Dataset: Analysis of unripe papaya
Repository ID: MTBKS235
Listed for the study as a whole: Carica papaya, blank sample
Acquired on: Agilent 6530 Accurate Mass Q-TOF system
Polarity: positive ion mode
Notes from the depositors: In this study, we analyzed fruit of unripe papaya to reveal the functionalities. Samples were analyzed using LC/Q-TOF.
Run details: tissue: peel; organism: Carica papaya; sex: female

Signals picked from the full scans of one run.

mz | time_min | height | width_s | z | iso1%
498.399 | 30.84 | 2.7e3 | 21 | 1 | 28
454.370 | 30.84 | 1.6e3 | 10 | - | -
239.132 | 30.85 | 2.3e3 | 2 | - | -
694.141 | 30.86 | 2.1e3 | 5 | - | -
616.463 | 30.86 | 1.7e3 | 27 | - | -
247.224 | 30.89 | 1.5e3 | 3 | - | -
274.272 | 30.89 | 1.3e3 | 4 | - | -
408.307 | 30.90 | 1.4e3 | 7 | - | -
239.129 | 30.91 | 2.9e3 | 13 | - | -
182.966 | 30.91 | 1.3e3 | 5 | - | -
410.346 | 30.93 | 1.7e3 | 7 | - | -
694.141 | 30.93 | 1.6e3 | 21 | - | -
357.259 | 30.93 | 1.4e3 | 6 | - | -
336.286 | 30.94 | 2.9e3 | 7 | - | -
185.095 | 30.97 | 1.7e3 | 5 | - | -
228.196 | 30.98 | 1.9e3 | 15 | - | -
313.235 | 30.98 | 1.7e3 | 7 | - | -
748.037 | 30.98 | 1.4e3 | 21 | - | -
336.291 | 30.99 | 2.0e3 | 4 | - | -
60.046 | 30.99 | 1.2e3 | 4 | - | -
292.265 | 31.02 | 1.5e3 | 2 | - | -
454.373 | 31.02 | 3.1e3 | 26 | - | -
107.071 | 31.02 | 1.4e3 | 8 | - | -
542.428 | 31.02 | 1.3e3 | 8 | - | -
158.967 | 31.05 | 1.5e3 | 11 | - | -
427.374 | 31.05 | 1.3e3 | 10 | - | -
269.209 | 31.06 | 2.4e3 | 7 | - | -
304.300 | 31.08 | 1.3e3 | 4 | - | -
408.309 | 31.08 | 1.3e3 | 8 | - | -
228.198 | 31.08 | 1.5e3 | 2 | - | -
274.272 | 31.08 | 1.8e3 | 4 | - | -
366.319 | 31.11 | 1.3e3 | 2 | - | -
158.153 | 31.12 | 1.3e3 | 31 | - | -
182.966 | 31.13 | 1.6e3 | 6 | - | -
924.015 | 31.15 | 2.4e3 | 21 | - | -
182.968 | 31.15 | 1.5e3 | 1 | - | -
411.351 | 31.15 | 1.3e3 | 5 | - | -
185.096 | 31.16 | 1.6e3 | 7 | - | -
498.399 | 31.18 | 1.7e3 | 14 | - | -
182.968 | 31.20 | 1.4e3 | 4 | - | -
185.096 | 31.22 | 1.5e3 | 6 | - | -
60.045 | 31.22 | 1.4e3 | 15 | - | -
274.274 | 31.22 | 1.5e3 | 7 | - | -
408.307 | 31.23 | 1.6e3 | 5 | - | -
158.967 | 31.23 | 1.4e3 | 8 | - | -
322.292 | 31.23 | 1.2e3 | 4 | - | -
295.225 | 31.25 | 1.9e3 | 7 | - | -
295.229 | 31.26 | 1.7e3 | 3 | - | -
261.112 | 31.26 | 2.4e3 | 3 | - | -
158.966 | 31.27 | 1.8e3 | 15 | - | -
182.963 | 31.27 | 1.4e3 | 5 | - | -
408.308 | 31.28 | 1.3e3 | 2 | - | -
274.273 | 31.29 | 1.3e3 | 7 | - | -
427.377 | 31.29 | 1.3e3 | 3 | - | -
144.981 | 31.30 | 1.3e3 | 20 | - | -
163.131 | 31.30 | 1.9e3 | 29 | - | -
59.056 | 31.33 | 1.5e3 | 2 | - | -
616.463 | 31.33 | 1.5e3 | 15 | - | -
366.320 | 31.34 | 2.7e3 | 24 | - | -
408.308 | 31.34 | 1.4e3 | 7 | - | -
228.195 | 31.35 | 1.7e3 | 15 | - | -
748.035 | 31.35 | 1.6e3 | 6 | - | -
322.293 | 31.36 | 2.3e3 | 7 | - | -
454.372 | 31.36 | 1.7e3 | 15 | - | -
333.333 | 31.37 | 2.0e3 | 5 | - | -
349.294 | 31.37 | 1.5e3 | 23 | - | -
102.091 | 31.37 | 1.2e3 | 5 | - | -
349.291 | 31.38 | 1.2e3 | 2 | - | -
230.245 | 31.40 | 1.8e3 | 3 | - | -
185.097 | 31.40 | 1.7e3 | 6 | - | -
247.227 | 31.40 | 1.7e3 | 7 | - | -
305.270 | 31.41 | 1.9e3 | 10 | - | -
228.194 | 31.42 | 1.9e3 | 2 | - | -
182.966 | 31.42 | 1.6e3 | 8 | - | -
644.493 | 31.42 | 1.4e3 | 23 | - | -
760.461 | 31.45 | 1.3e3 | 6 | - | -
335.280 | 31.47 | 1.6e3 | 8 | - | -
308.282 | 31.49 | 1.7e3 | 6 | - | -
158.153 | 31.50 | 1.2e3 | 10 | - | -
694.141 | 31.50 | 1.7e3 | 18 | - | -
247.229 | 31.51 | 1.5e3 | 3 | - | -
305.269 | 31.51 | 2.0e3 | 15 | - | -
291.253 | 31.52 | 1.5e3 | 6 | - | -
335.275 | 31.52 | 1.5e3 | 3 | - | -
228.196 | 31.54 | 2.1e3 | 20 | - | -
295.226 | 31.54 | 2.0e3 | 6 | - | -
441.358 | 31.55 | 1.3e3 | 21 | - | -
427.379 | 31.55 | 1.2e3 | 5 | - | -
230.247 | 31.56 | 1.8e3 | 41 | - | -
308.280 | 31.56 | 2.2e3 | 20 | - | -
748.038 | 31.57 | 1.4e3 | 17 | - | -
397.334 | 31.57 | 1.2e3 | 10 | - | -
616.462 | 31.57 | 1.5e3 | 45 | - | -
278.268 | 31.57 | 1.5e3 | 10 | - | -
182.965 | 31.58 | 1.5e3 | 8 | - | -
716.436 | 31.58 | 1.4e3 | 7 | - | -
102.089 | 31.59 | 1.3e3 | 7 | - | -
185.094 | 31.59 | 1.9e3 | 13 | - | -
247.226 | 31.62 | 1.5e3 | 1 | - | -
454.369 | 31.62 | 1.4e3 | 1 | - | -
